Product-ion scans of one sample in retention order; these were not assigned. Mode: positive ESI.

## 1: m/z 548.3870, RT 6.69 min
-----
57.0706 [13],
74.0970 [100],
210.1850 [38],
211.1885 [18],
217.1807 [9],
217.2133 [19],
303.3264 [9]
-----

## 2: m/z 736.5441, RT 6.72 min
-----
57.0706 [11],
74.0971 [100],
303.3351 [3],
327.0771 [2],
383.1413 [4],
439.2023 [5],
495.2678 [12],
551.3277 [7],
607.3892 [4]
-----

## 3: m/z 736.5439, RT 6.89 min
-----
57.0706 [10],
74.0970 [100],
303.3275 [3],
383.1408 [5],
439.2040 [8],
495.2680 [10],
551.3298 [7],
607.3890 [4]
-----

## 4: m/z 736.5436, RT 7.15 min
-----
57.0706 [14],
74.0970 [100],
219.0500 [3],
219.0732 [3],
383.1419 [4],
439.2023 [7],
495.2653 [10],
551.3296 [5],
607.3905 [4]
-----

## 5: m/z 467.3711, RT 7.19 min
-----
52.9638 [5],
168.8553 [5],
215.9231 [5],
219.0691 [17],
303.3156 [7],
431.7101 [6],
467.3716 [100]
-----

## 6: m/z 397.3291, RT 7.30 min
-----
193.7738 [7],
219.0636 [22],
397.3288 [100]
-----

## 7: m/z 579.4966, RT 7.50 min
-----
62.0633 [6],
217.0556 [12],
217.0965 [6],
303.3431 [9],
372.1254 [6],
579.4960 [100]
-----

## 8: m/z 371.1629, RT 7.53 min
-----
62.9824 [7],
218.8915 [13],
303.3123 [5],
334.7304 [4],
355.2183 [5],
371.1621 [100]
-----

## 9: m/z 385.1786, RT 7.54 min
-----
64.0567 [3],
73.0291 [8],
174.0760 [14],
188.8148 [3],
303.3419 [8],
317.1350 [9],
385.1788 [100]
-----

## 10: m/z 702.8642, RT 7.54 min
-----
74.0973 [6],
90.9772 [77],
95.9008 [5],
158.9642 [69],
174.0074 [4],
226.9518 [100],
265.8676 [4],
303.3114 [4],
303.3462 [8],
515.2220 [5]
-----

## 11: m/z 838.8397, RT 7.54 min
-----
74.0969 [5],
90.9771 [45],
158.9641 [53],
216.8545 [12],
216.8799 [5],
226.9515 [100],
294.9391 [5],
303.3253 [5],
362.9275 [15],
430.9077 [3]
-----

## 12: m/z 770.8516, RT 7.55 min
-----
90.9771 [68],
158.9641 [62],
217.1387 [3],
226.9515 [100],
294.9395 [4],
362.9262 [9]
-----

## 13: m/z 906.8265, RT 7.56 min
-----
90.9772 [46],
158.9642 [52],
226.9515 [100],
294.9391 [5],
362.9264 [20],
430.9138 [8]
-----

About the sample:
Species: Staphylococcus
Acquired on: Q Exactive HF
Preparation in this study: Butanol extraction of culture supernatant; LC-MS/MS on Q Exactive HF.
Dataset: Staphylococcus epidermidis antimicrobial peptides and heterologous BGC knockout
